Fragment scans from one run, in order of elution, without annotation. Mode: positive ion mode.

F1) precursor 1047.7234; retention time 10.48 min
87.0432: 7
795.5555: 2
853.5804: 3
1024.2001: 3
1024.7074: 2
1044.2374: 9
1044.7319: 12
1045.2406: 12
1045.7572: 8
1047.7256: 100

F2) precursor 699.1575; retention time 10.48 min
87.0446: 49
117.0924: 51
233.1748: 36
559.5228: 40
560.5190: 28
679.4608: 36
696.1367: 56
696.4723: 100
696.7995: 39
697.1360: 34

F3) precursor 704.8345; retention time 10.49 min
87.0449: 45
117.0907: 37
247.8290: 23
305.8698: 26
365.1344: 100
389.2488: 25
438.7899: 22
621.4232: 24
699.1602: 21
704.8304: 60

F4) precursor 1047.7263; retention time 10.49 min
87.0435: 6
447.2841: 3
621.4293: 3
679.4735: 3
1024.2020: 3
1044.2263: 8
1044.7301: 15
1045.2435: 20
1045.7606: 10
1047.7283: 100

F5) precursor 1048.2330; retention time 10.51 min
87.0445: 4
853.5802: 3
1024.1954: 4
1044.2312: 5
1044.7292: 8
1045.2412: 13
1045.7596: 12
1046.2609: 9
1046.7078: 44
1048.2328: 100

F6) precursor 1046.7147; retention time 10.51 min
87.0441: 15
175.1343: 8
621.4136: 10
679.4496: 9
737.4976: 8
1024.2009: 16
1024.7118: 9
1044.2096: 11
1044.7374: 33
1046.7085: 100

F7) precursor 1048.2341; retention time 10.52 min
87.0439: 3
737.5039: 3
853.5807: 3
1044.2220: 4
1044.7297: 5
1045.2461: 10
1045.7594: 9
1046.2563: 7
1046.7084: 30
1048.2321: 100

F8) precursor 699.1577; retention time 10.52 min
87.0441: 100
117.0915: 94
175.1330: 66
186.1250: 85
247.8304: 74
331.2080: 66
438.2876: 78
447.2974: 83
679.4680: 65
696.4689: 72

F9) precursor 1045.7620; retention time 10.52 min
87.0431: 50
621.4206: 38
679.4716: 43
737.4998: 51
795.5482: 35
912.6296: 27
1023.7130: 41
1024.6975: 40
1044.2179: 79
1045.7520: 100

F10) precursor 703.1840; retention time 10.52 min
99.0813: 74
215.1448: 63
325.2201: 67
365.1350: 100
409.2700: 58
438.2885: 61
447.2978: 59
505.3380: 64
563.3766: 59
621.4161: 62

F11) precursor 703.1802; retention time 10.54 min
99.0799: 52
117.0917: 68
175.1321: 54
305.8747: 63
365.1357: 94
409.2688: 57
447.2922: 100
467.3113: 55
505.3315: 92
679.4595: 79

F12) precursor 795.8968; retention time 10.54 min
99.0815: 52
117.0911: 71
157.1235: 65
438.2991: 59
447.2967: 63
467.3112: 74
496.3372: 76
505.3455: 53
554.3750: 66
793.4947: 100

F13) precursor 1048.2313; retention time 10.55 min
87.0442: 3
563.3739: 2
795.5464: 2
1044.2313: 3
1044.7384: 4
1045.2476: 13
1045.7566: 15
1046.2565: 8
1046.7111: 20
1048.2332: 100

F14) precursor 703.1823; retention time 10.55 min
81.0309: 66
99.0810: 86
117.0915: 64
365.1350: 85
389.2538: 65
409.2650: 80
438.2881: 62
447.2950: 100
505.3361: 75
679.4624: 99

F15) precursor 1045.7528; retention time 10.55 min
87.0436: 17
99.0797: 16
621.4268: 17
679.4612: 28
737.4869: 28
795.5491: 36
853.5911: 33
1027.7184: 23
1044.2395: 43
1045.7543: 100

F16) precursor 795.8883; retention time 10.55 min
117.0908: 90
409.2699: 47
438.2914: 56
447.2964: 45
496.3285: 58
554.3727: 65
563.3762: 53
621.4275: 50
737.4995: 54
793.4998: 100

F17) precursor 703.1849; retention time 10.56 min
99.0802: 69
117.0908: 94
186.1245: 83
247.8311: 86
365.1370: 100
389.2494: 69
505.3343: 64
621.4213: 67
679.4609: 65
699.4829: 66

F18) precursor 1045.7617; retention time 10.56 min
87.0445: 18
505.3354: 16
621.4193: 16
679.4636: 15
737.5061: 19
795.5335: 17
853.5834: 16
911.6379: 16
1044.2205: 21
1045.7512: 100

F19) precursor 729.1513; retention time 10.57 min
685.4404: 100
686.4407: 64
687.4428: 17
706.1564: 83
706.4869: 75
706.8218: 72
707.1600: 34
725.4926: 25
725.8331: 21
727.4816: 52

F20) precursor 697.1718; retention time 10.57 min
81.0301: 66
117.0901: 78
267.1781: 79
380.2459: 76
409.2667: 100
438.2803: 87
447.2931: 57
467.3116: 99
496.3334: 64
525.3514: 98

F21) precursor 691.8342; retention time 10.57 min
99.0825: 36
108.0863: 40
117.0918: 59
159.1372: 30
166.1289: 34
175.1315: 54
389.2576: 32
505.3288: 35
688.4473: 44
689.4411: 100

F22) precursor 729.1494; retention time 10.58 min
685.4338: 92
686.4401: 48
706.1504: 100
706.4869: 81
706.8230: 57
707.1548: 33
707.4980: 14
725.5071: 29
725.8305: 20
727.4689: 43

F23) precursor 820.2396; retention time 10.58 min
87.0492: 40
706.1474: 28
802.8896: 76
803.2231: 53
804.2285: 30
816.0579: 100
816.5690: 73
817.5664: 41
818.5816: 76
820.2322: 50

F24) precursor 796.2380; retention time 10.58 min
99.0807: 52
117.0900: 63
409.2653: 60
438.2876: 62
438.7912: 54
525.3518: 76
583.3911: 60
621.4197: 55
793.4914: 100
794.5060: 74

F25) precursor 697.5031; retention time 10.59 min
99.0817: 51
117.0898: 100
175.1338: 49
247.8323: 45
380.2463: 61
389.2552: 66
438.2876: 43
447.2932: 47
467.3120: 52
505.3250: 41

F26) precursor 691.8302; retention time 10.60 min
108.0872: 29
117.0917: 39
137.1042: 28
215.1559: 33
233.1717: 38
273.1870: 32
679.4443: 31
687.8047: 35
688.4938: 32
689.4461: 100

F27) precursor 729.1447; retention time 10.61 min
685.4333: 80
686.4431: 45
706.1536: 93
706.4847: 100
706.8192: 64
707.1556: 39
725.4972: 38
725.5903: 16
725.8344: 23
727.4745: 34

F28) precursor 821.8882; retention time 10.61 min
706.1414: 11
802.8921: 40
803.2222: 47
803.5637: 24
803.8859: 17
818.2610: 11
818.5706: 10
819.9081: 34
820.2367: 49
821.8924: 100

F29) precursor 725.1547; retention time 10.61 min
81.0316: 10
117.0900: 15
685.4344: 82
686.4451: 32
706.1515: 100
706.4891: 58
706.8160: 53
707.1700: 16
723.5164: 24
725.1530: 68

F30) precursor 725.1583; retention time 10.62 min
117.0922: 10
588.5392: 15
685.4362: 100
686.4453: 25
706.1556: 55
706.4903: 62
706.8206: 39
707.1585: 20
721.4974: 11
725.1544: 83

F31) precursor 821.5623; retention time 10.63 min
87.0427: 30
117.0931: 20
802.8892: 47
803.2241: 100
803.5590: 55
803.7740: 25
803.9116: 18
804.2288: 18
818.5710: 28
819.8924: 68

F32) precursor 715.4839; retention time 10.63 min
99.0787: 22
447.2955: 23
711.4741: 57
711.5700: 24
711.8162: 100
712.1389: 94
712.4772: 85
713.5756: 30
713.8318: 25
715.4847: 37

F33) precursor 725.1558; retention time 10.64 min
685.4370: 71
686.4413: 26
687.4473: 11
706.1515: 56
706.4855: 49
706.8181: 44
707.1509: 19
723.1663: 13
723.5058: 31
725.1608: 100

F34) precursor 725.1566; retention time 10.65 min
87.0433: 17
685.4352: 50
686.4452: 24
687.4491: 6
706.1542: 33
706.4843: 44
706.8199: 35
723.1663: 14
723.5086: 18
725.1561: 100

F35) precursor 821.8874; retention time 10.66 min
786.5351: 10
802.8899: 15
803.2280: 20
803.5461: 28
818.2335: 8
819.2360: 8
819.5739: 8
819.9069: 14
820.2316: 24
821.8944: 100

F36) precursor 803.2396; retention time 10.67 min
117.0919: 29
467.3098: 27
467.8130: 21
496.3283: 24
554.3742: 20
679.4633: 22
795.5485: 29
795.9003: 21
801.2363: 95
801.5714: 100

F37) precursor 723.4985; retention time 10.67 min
87.0435: 50
117.0904: 18
244.1599: 17
685.4429: 100
686.4443: 32
706.1546: 41
706.4873: 26
706.8091: 27
720.5983: 21
723.5073: 46

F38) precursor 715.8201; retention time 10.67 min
117.0915: 11
302.2136: 10
387.2384: 13
487.8387: 13
679.4621: 17
712.1445: 11
712.4796: 21
713.5419: 11
714.1545: 25
715.8185: 100

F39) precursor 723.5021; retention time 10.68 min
87.0440: 63
117.0897: 25
200.1236: 23
685.4404: 100
686.4397: 24
706.1510: 46
706.4864: 22
721.4932: 16
721.5979: 18
723.4993: 29

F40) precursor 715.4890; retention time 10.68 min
81.0299: 14
87.0449: 23
337.1015: 16
417.2422: 18
679.4523: 14
711.8137: 33
712.4862: 37
712.6024: 14
713.8204: 13
715.4830: 100

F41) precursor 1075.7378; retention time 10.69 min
87.0425: 8
229.1433: 4
803.8904: 4
1047.7340: 14
1048.2349: 6
1048.7502: 4
1052.7219: 5
1073.2621: 15
1073.7369: 8
1075.7271: 100

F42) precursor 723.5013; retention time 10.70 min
87.0448: 31
258.1617: 14
315.2073: 12
351.2205: 13
685.4366: 100
686.4418: 24
706.1669: 13
706.4836: 15
721.4846: 13
723.5047: 52

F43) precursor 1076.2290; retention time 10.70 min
87.0413: 5
311.1805: 5
737.4990: 5
795.5233: 5
1047.7362: 9
1052.7378: 9
1073.2493: 18
1073.7517: 10
1074.2799: 6
1076.2335: 100

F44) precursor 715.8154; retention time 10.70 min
81.0317: 12
99.0826: 9
267.1816: 13
403.2452: 12
712.1373: 9
712.4718: 31
713.4806: 13
713.8300: 10
714.1606: 12
715.8238: 100

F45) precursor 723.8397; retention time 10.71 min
87.0434: 95
203.1277: 34
685.4351: 100
686.4395: 45
706.1519: 42
706.4860: 56
706.8300: 35
721.5129: 58
722.1855: 30
723.8410: 84

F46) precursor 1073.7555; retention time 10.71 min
87.0438: 39
203.1336: 30
226.9565: 23
823.5453: 25
1047.7499: 28
1052.7054: 26
1053.2205: 31
1069.6913: 36
1071.2917: 24
1073.7450: 100

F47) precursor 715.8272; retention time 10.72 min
87.0447: 24
99.0823: 16
117.0893: 21
337.1009: 15
445.2825: 18
466.3030: 22
712.5035: 14
713.4592: 14
713.8309: 20
715.8168: 100

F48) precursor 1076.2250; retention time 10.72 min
87.0452: 12
1047.7524: 3
1048.2406: 4
1052.7452: 4
1053.2286: 9
1053.7227: 5
1073.2277: 12
1073.7590: 26
1074.2482: 16
1076.2279: 100

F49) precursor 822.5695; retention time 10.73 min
802.8894: 36
803.2227: 44
803.5585: 28
819.5997: 20
819.9013: 39
820.2348: 27
820.5720: 60
820.9007: 31
821.0567: 21
822.5672: 100

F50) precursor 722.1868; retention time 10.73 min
81.0314: 42
87.0442: 77
200.1213: 31
267.1761: 33
389.2501: 30
447.2968: 42
563.3653: 33
685.4354: 100
686.4359: 40
720.4991: 30

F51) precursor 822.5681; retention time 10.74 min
117.0905: 11
802.8902: 44
803.2345: 38
803.5627: 33
803.8875: 20
819.9010: 33
820.2244: 24
820.5687: 30
820.9140: 26
822.5598: 100

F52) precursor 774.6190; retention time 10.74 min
706.4858: 7
706.6329: 100
707.5042: 7
707.6370: 27
708.6304: 16
725.4916: 16
725.8435: 7
770.6293: 21
771.5087: 10
771.5984: 18

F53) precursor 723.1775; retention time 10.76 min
87.0442: 38
117.0895: 31
175.1328: 41
302.2073: 31
438.2899: 33
447.2948: 28
685.4327: 100
686.4431: 32
720.5971: 27
721.5047: 36

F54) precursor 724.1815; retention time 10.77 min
87.0432: 73
117.0896: 35
186.1226: 32
233.1741: 33
438.2871: 30
496.3323: 30
621.4189: 39
685.4373: 100
722.5171: 36
724.1761: 67

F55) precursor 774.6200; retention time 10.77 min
607.4749: 14
706.5307: 12
706.6334: 100
707.6330: 53
708.6388: 18
748.5117: 10
770.6178: 35
771.5229: 9
771.5714: 11
771.6233: 14

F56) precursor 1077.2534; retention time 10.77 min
87.0463: 6
737.4987: 6
1052.7291: 7
1053.2274: 7
1073.2646: 9
1073.7531: 23
1074.2439: 14
1074.7699: 15
1075.7317: 97
1077.2499: 100

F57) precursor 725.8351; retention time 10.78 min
87.0445: 3
186.1252: 4
685.4359: 8
686.4373: 4
706.4874: 3
723.1729: 5
723.5013: 5
723.8452: 9
724.1817: 10
725.8341: 100

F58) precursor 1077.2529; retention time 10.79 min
853.5909: 6
1052.7247: 4
1053.2163: 5
1073.2517: 9
1073.7523: 12
1074.2635: 19
1074.7761: 10
1075.2671: 12
1075.7277: 61
1077.2513: 100

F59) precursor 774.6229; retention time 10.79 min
330.2347: 5
706.5005: 5
706.6292: 100
707.6403: 37
708.6674: 9
725.4899: 6
770.6298: 8
771.7760: 6
772.5801: 5
774.6251: 8

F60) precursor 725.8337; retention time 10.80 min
87.0446: 3
99.0803: 3
117.0899: 3
685.4387: 9
686.4454: 5
723.1614: 3
723.4983: 6
723.8450: 10
724.1863: 8
725.8334: 100

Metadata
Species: Homo sapiens
Acquired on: maXis
Study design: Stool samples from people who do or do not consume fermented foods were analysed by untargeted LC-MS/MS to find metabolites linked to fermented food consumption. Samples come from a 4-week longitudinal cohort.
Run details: material: feces
Data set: Danone fermentation study
Repository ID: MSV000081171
